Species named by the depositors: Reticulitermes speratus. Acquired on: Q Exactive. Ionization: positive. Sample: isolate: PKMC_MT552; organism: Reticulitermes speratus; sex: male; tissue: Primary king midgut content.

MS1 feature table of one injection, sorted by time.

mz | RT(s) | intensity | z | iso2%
379.0976 | 1904 | 2.4e4 | - | -
681.2530 | 1904 | 2.1e4 | - | -
295.1495 | 1904 | 2.1e4 | - | -
339.3450 | 1904 | 2.1e4 | - | -
455.4096 | 1905 | 8.5e4 | - | -
277.9098 | 1905 | 2.3e4 | - | -
806.5701 | 1908 | 9.6e4 | - | -
1210.8150 | 1909 | 8.9e4 | 1 | -
814.5220 | 1909 | 4.0e4 | 1 | -
220.9346 | 1915 | 8.5e4 | - | -
801.5753 | 1915 | 4.0e4 | - | -
740.4651 | 1915 | 2.5e4 | - | -
348.9219 | 1915 | 2.3e4 | - | -
571.2791 | 1915 | 2.2e4 | - | -
522.5976 | 1917 | 6.9e4 | 1 | -
252.8822 | 1917 | 3.8e4 | - | -
361.9128 | 1917 | 2.7e4 | - | -
434.8535 | 1917 | 2.7e4 | - | -
856.5690 | 1917 | 2.7e4 | - | -
570.4577 | 1917 | 2.7e4 | - | -
771.5741 | 1917 | 2.4e4 | - | -
632.3864 | 1918 | 3.4e4 | - | -
350.8925 | 1918 | 3.3e4 | - | -
873.5466 | 1918 | 2.3e4 | - | -
916.5693 | 1918 | 2.3e4 | - | -
258.8994 | 1918 | 2.2e4 | - | -
483.3680 | 1920 | 8.8e4 | - | -
672.5419 | 1920 | 8.3e4 | - | -
652.4119 | 1920 | 6.0e4 | - | -
497.3834 | 1920 | 4.3e4 | - | -
476.3066 | 1920 | 2.8e4 | - | -
866.5768 | 1922 | 7.7e4 | 1 | -
915.6527 | 1922 | 5.2e4 | - | -
716.5669 | 1922 | 4.1e4 | - | -
395.2764 | 1922 | 2.2e4 | - | -
872.5423 | 1924 | 4.2e4 | - | -
318.1532 | 1924 | 2.8e4 | - | -
387.9521 | 1924 | 2.7e4 | - | -
252.9972 | 1924 | 2.1e4 | - | -
519.1398 | 1926 | 4.8e4 | - | -
321.2060 | 1926 | 3.2e4 | - | -
241.2161 | 1926 | 3.1e4 | - | -
230.1237 | 1926 | 2.8e4 | - | -
441.2978 | 1926 | 2.5e4 | - | -
854.5760 | 1926 | 2.4e4 | - | -
388.8571 | 1926 | 2.4e4 | - | -
233.0934 | 1926 | 2.4e4 | - | -
288.9221 | 1928 | 7.6e4 | - | -
766.5241 | 1928 | 7.2e4 | - | -
521.1390 | 1928 | 4.4e4 | - | -
904.5921 | 1928 | 3.6e4 | - | -
270.2791 | 1928 | 2.4e4 | - | -
382.8393 | 1928 | 2.2e4 | - | -
822.5864 | 1930 | 5.6e4 | 1 | -
725.5574 | 1930 | 5.4e4 | - | -
228.9787 | 1930 | 3.4e4 | - | -
434.8535 | 1930 | 2.5e4 | - | -
403.0018 | 1930 | 2.2e4 | - | -
273.0621 | 1932 | 2.1e4 | - | -
264.9607 | 1934 | 2.3e4 | - | -
691.5392 | 1935 | 4.3e4 | 1 | -
318.9076 | 1935 | 3.4e4 | - | -
770.5701 | 1937 | 7.9e4 | - | -
686.5571 | 1937 | 6.6e4 | - | -
586.4381 | 1937 | 5.9e4 | - | -
304.2664 | 1937 | 5.1e4 | - | -
762.5057 | 1937 | 3.8e4 | - | -
662.5322 | 1937 | 3.3e4 | - | -
650.4687 | 1938 | 3.0e4 | - | -
422.2901 | 1938 | 2.5e4 | - | -
784.4896 | 1938 | 2.4e4 | - | -
279.1843 | 1938 | 2.2e4 | - | -
565.3629 | 1940 | 3.6e4 | - | -
368.3886 | 1942 | 6.0e4 | - | -
771.5738 | 1942 | 3.4e4 | - | -
457.2717 | 1942 | 3.0e4 | - | -
715.5752 | 1942 | 2.7e4 | - | -
300.0238 | 1944 | 2.3e4 | - | -
754.5357 | 1946 | 6.9e4 | - | -
510.4889 | 1946 | 4.6e4 | - | -
770.5105 | 1946 | 3.5e4 | 1 | -
394.3528 | 1946 | 2.6e4 | - | -
675.5440 | 1947 | 7.9e4 | 1 | -
316.0019 | 1947 | 7.4e4 | - | -
814.5215 | 1947 | 7.1e4 | 1 | -
830.4946 | 1947 | 3.8e4 | - | -
697.5260 | 1947 | 2.9e4 | - | -
318.2276 | 1947 | 2.2e4 | - | -
854.5762 | 1949 | 7.5e4 | 1 | -
683.4886 | 1949 | 4.5e4 | - | -
702.5079 | 1949 | 2.8e4 | - | -
668.5190 | 1951 | 4.2e4 | - | -
690.5071 | 1953 | 9.8e4 | 1 | -
920.6074 | 1953 | 3.5e4 | - | -
689.5982 | 1953 | 2.7e4 | - | -
915.6530 | 1954 | 9.4e4 | 1 | -
936.5821 | 1954 | 7.1e4 | 1 | -
834.5861 | 1954 | 5.5e4 | - | -
392.9937 | 1956 | 3.1e4 | - | -
431.2385 | 1956 | 3.0e4 | - | -
667.5154 | 1957 | 7.6e4 | - | -
693.4345 | 1957 | 3.7e4 | - | -
712.4892 | 1957 | 2.8e4 | - | -
684.4923 | 1957 | 2.3e4 | - | -
672.5052 | 1959 | 9.4e4 | 1 | -
606.4869 | 1959 | 4.4e4 | - | -
425.9142 | 1959 | 2.2e4 | - | -
447.3470 | 1959 | 2.2e4 | - | -
784.5859 | 1961 | 7.8e4 | - | -
447.3963 | 1961 | 5.7e4 | - | -
700.5728 | 1962 | 6.4e4 | - | -
691.5389 | 1962 | 2.9e4 | - | -
314.9435 | 1962 | 2.5e4 | - | -
311.9457 | 1962 | 2.3e4 | - | -
447.2305 | 1962 | 2.3e4 | - | -
718.5940 | 1964 | 5.2e4 | - | -
241.1224 | 1964 | 3.0e4 | - | -
373.9010 | 1964 | 2.6e4 | - | -
530.4333 | 1967 | 8.9e4 | - | -
531.4399 | 1967 | 7.0e4 | - | -
553.4230 | 1967 | 6.1e4 | 1 | -
863.5660 | 1967 | 4.5e4 | - | -
923.5033 | 1967 | 3.0e4 | - | -
401.7636 | 1967 | 2.4e4 | - | -
569.3973 | 1969 | 8.6e4 | 1 | -
413.3779 | 1969 | 6.7e4 | - | -
886.6256 | 1969 | 4.2e4 | - | -
414.3813 | 1969 | 3.1e4 | - | -
822.5867 | 1969 | 2.8e4 | - | -
319.0549 | 1969 | 2.3e4 | - | -
372.1261 | 1969 | 2.1e4 | - | -
663.4814 | 1971 | 9.6e4 | 1 | -
603.5352 | 1971 | 4.7e4 | - | -
497.3834 | 1971 | 4.4e4 | - | -
464.4231 | 1971 | 4.2e4 | - | -
544.4577 | 1971 | 3.3e4 | - | -
312.9429 | 1971 | 2.8e4 | - | -
740.5245 | 1971 | 2.4e4 | - | -
279.0322 | 1971 | 2.3e4 | - | -
233.1536 | 1971 | 2.3e4 | - | -
271.9164 | 1971 | 2.2e4 | - | -
346.0317 | 1971 | 2.1e4 | - | -
686.5575 | 1971 | 2.1e4 | - | -
293.8840 | 1974 | 2.3e4 | - | -
730.5831 | 1974 | 2.3e4 | - | -
728.4639 | 1975 | 3.0e4 | - | -
306.8940 | 1975 | 2.5e4 | - | -
705.5909 | 1978 | 6.5e4 | 1 | -
712.4894 | 1978 | 5.9e4 | 1 | -
783.5739 | 1978 | 5.4e4 | - | -
368.3887 | 1978 | 2.7e4 | - | -
842.5233 | 1978 | 2.5e4 | - | -
515.1798 | 1978 | 2.4e4 | - | -
703.4765 | 1979 | 4.9e4 | - | -
478.2383 | 1979 | 3.3e4 | - | -
796.5262 | 1981 | 7.7e4 | 1 | 17
638.6084 | 1981 | 7.4e4 | 1 | -
909.5472 | 1981 | 6.9e4 | 1 | -
925.5200 | 1981 | 5.6e4 | 1 | -
565.4228 | 1981 | 3.8e4 | - | -
766.5600 | 1981 | 3.3e4 | - | -
380.9487 | 1981 | 3.0e4 | - | -
848.5392 | 1981 | 2.9e4 | - | -
441.8883 | 1981 | 2.8e4 | - | -
249.1848 | 1981 | 2.4e4 | - | -
371.9793 | 1981 | 2.1e4 | - | -
379.0976 | 1981 | 2.0e4 | - | -
792.5388 | 1984 | 7.5e4 | - | -
763.5607 | 1984 | 6.6e4 | - | -
560.4676 | 1984 | 6.1e4 | 1 | -
581.3971 | 1984 | 4.0e4 | 1 | -
542.4331 | 1984 | 3.2e4 | - | -
632.3862 | 1984 | 3.2e4 | - | -
543.4399 | 1984 | 2.6e4 | - | -
289.9899 | 1984 | 2.5e4 | - | -
915.6533 | 1986 | 5.6e4 | 1 | -
936.5825 | 1986 | 3.0e4 | - | -
681.2538 | 1986 | 2.9e4 | - | -
762.5290 | 1986 | 2.6e4 | - | -
369.1251 | 1986 | 2.5e4 | - | -
271.2267 | 1986 | 2.3e4 | - | -
262.0689 | 1986 | 2.2e4 | - | -
320.2067 | 1987 | 3.7e4 | - | -
380.0165 | 1987 | 3.4e4 | - | -
548.4683 | 1989 | 5.8e4 | - | -
304.2662 | 1989 | 5.0e4 | - | -
638.2706 | 1989 | 2.9e4 | 1 | -
863.5661 | 1991 | 8.7e4 | 1 | -
813.6208 | 1991 | 7.2e4 | 1 | -
768.5525 | 1991 | 5.2e4 | 1 | -
923.5027 | 1991 | 3.7e4 | - | -
327.9043 | 1991 | 3.0e4 | - | -
830.5694 | 1991 | 2.6e4 | - | -
672.5057 | 1993 | 5.4e4 | - | -
512.5042 | 1993 | 3.9e4 | - | -
277.9099 | 1995 | 2.2e4 | - | -
719.5440 | 1995 | 2.1e4 | - | -
784.5259 | 1995 | 2.1e4 | - | -
457.2714 | 1995 | 2.1e4 | - | -
998.2901 | 1996 | 8.7e4 | 1 | 64
